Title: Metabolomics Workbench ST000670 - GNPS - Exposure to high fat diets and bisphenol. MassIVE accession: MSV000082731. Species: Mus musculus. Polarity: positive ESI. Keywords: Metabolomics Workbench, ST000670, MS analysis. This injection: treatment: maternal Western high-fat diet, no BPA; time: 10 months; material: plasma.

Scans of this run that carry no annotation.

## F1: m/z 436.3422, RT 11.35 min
n;ProductMz;Relative
1;436.3482;92
2;419.3152;6
3;391.2907;57
4;279.1600;11
5;261.1460;5
6;261.1281;3
7;261.1187;12
8;261.1115;2
9;260.9978;2
10;176.0233;3
11;167.0341;32
12;149.0238;100
13;113.1344;4
14;102.1262;2
15;88.1124;9
16;71.0860;2
17;57.0732;4

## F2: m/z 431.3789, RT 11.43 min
n;ProductMz;Relative
1;431.3786;19
2;429.3719;100
3;428.0003;2
4;413.2676;8
5;411.3634;3
6;401.3404;3
7;373.3066;2
8;317.2463;2
9;303.2387;1
10;233.1521;1
11;219.1362;2
12;205.1212;4
13;201.1289;2
14;191.1058;3
15;187.1080;2
16;179.1073;2
17;177.1281;2
18;177.0898;2
19;175.1112;2
20;166.0931;3
21;165.0907;20
22;163.1123;4
23;159.1165;2
24;149.0974;2
25;137.0967;2

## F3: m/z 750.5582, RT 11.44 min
n;ProductMz;Relative
1;750.5614;65
2;431.4193;1
3;431.3784;23
4;431.2568;2
5;429.3726;100
6;413.3647;6
7;413.2664;11
8;411.3633;1
9;401.3440;4
10;313.3031;1
11;290.1629;1
12;219.1468;1
13;205.1196;1
14;201.1260;1
15;191.1076;1
16;189.1212;2
17;175.1116;1
18;173.0938;1
19;166.0923;2
20;165.0908;5
21;163.1116;1
22;163.0767;1
23;147.1118;1
24;88.1140;7

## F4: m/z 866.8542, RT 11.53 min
n;ProductMz;Relative
1;849.8276;8
2;808.5859;2
3;786.6019;46
4;621.6184;5
5;593.5876;71
6;579.5347;100
7;565.5549;10
8;551.5035;8
9;537.5242;1
10;253.2498;1
11;184.0742;6

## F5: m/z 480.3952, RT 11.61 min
n;ProductMz;Relative
1;480.3961;100
2;478.8656;1
3;463.3915;3
4;463.3824;4
5;463.3076;2
6;463.1390;2
7;438.2395;4
8;427.2736;2
9;421.0254;2
10;421.0069;2
11;420.3050;1
12;420.2109;2
13;414.2678;4
14;408.9876;1
15;402.8966;1
16;393.9831;1
17;390.9982;2
18;390.9739;6
19;380.9746;1
20;354.1823;1
21;330.9717;2
22;309.1416;2
23;299.0623;5
24;225.0463;1
25;223.0637;4
26;177.0901;1
27;116.1397;1
28;102.1292;2
29;90.1207;6
30;90.0896;1
31;89.1160;42
32;88.1129;92

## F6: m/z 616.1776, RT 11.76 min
n;ProductMz;Relative
1;616.1765;100
2;614.2001;1
3;599.4328;1
4;557.1630;16
5;498.1494;2
6;413.2661;14
7;301.1387;1

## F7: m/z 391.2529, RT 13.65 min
n;ProductMz;Relative
1;279.1591;6
2;261.1482;1
3;167.0337;12
4;149.0236;100
5;121.0284;2
6;113.1328;2
7;71.0869;3
8;57.0721;2

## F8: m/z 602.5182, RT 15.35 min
n;ProductMz;Relative
1;602.5150;100
2;483.3628;2
3;441.3148;3
4;440.3745;2
5;427.3034;1
6;417.2542;4
7;212.1184;28
8;88.1138;28

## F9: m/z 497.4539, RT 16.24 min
n;ProductMz;Relative
1;480.4859;9
2;441.2130;15
3;415.2701;100
4;184.0710;8
5;102.1289;10
6;88.1103;6

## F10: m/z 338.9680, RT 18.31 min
n;ProductMz;Relative
1;338.9673;51
2;335.0349;9
3;317.0105;3
4;316.0043;3
5;310.9989;3
6;307.0040;8
7;297.9982;7
8;296.9766;3
9;295.2122;3
10;292.9851;100
11;279.1472;7
12;276.1920;5
13;274.9735;37
14;274.9545;8
15;256.9613;7
16;256.1295;8
17;253.0041;6
18;250.9724;8
19;237.0645;18
20;237.0290;27
21;219.0889;7
22;219.0164;15
23;210.9577;9
24;209.0309;4
25;208.9966;4
26;208.9669;4
27;198.9889;7
28;195.0547;22
29;195.0180;46
30;190.9670;3
31;190.9543;4
32;177.0459;3
33;177.0053;19
34;158.9967;14
35;130.9314;4
36;98.9746;6
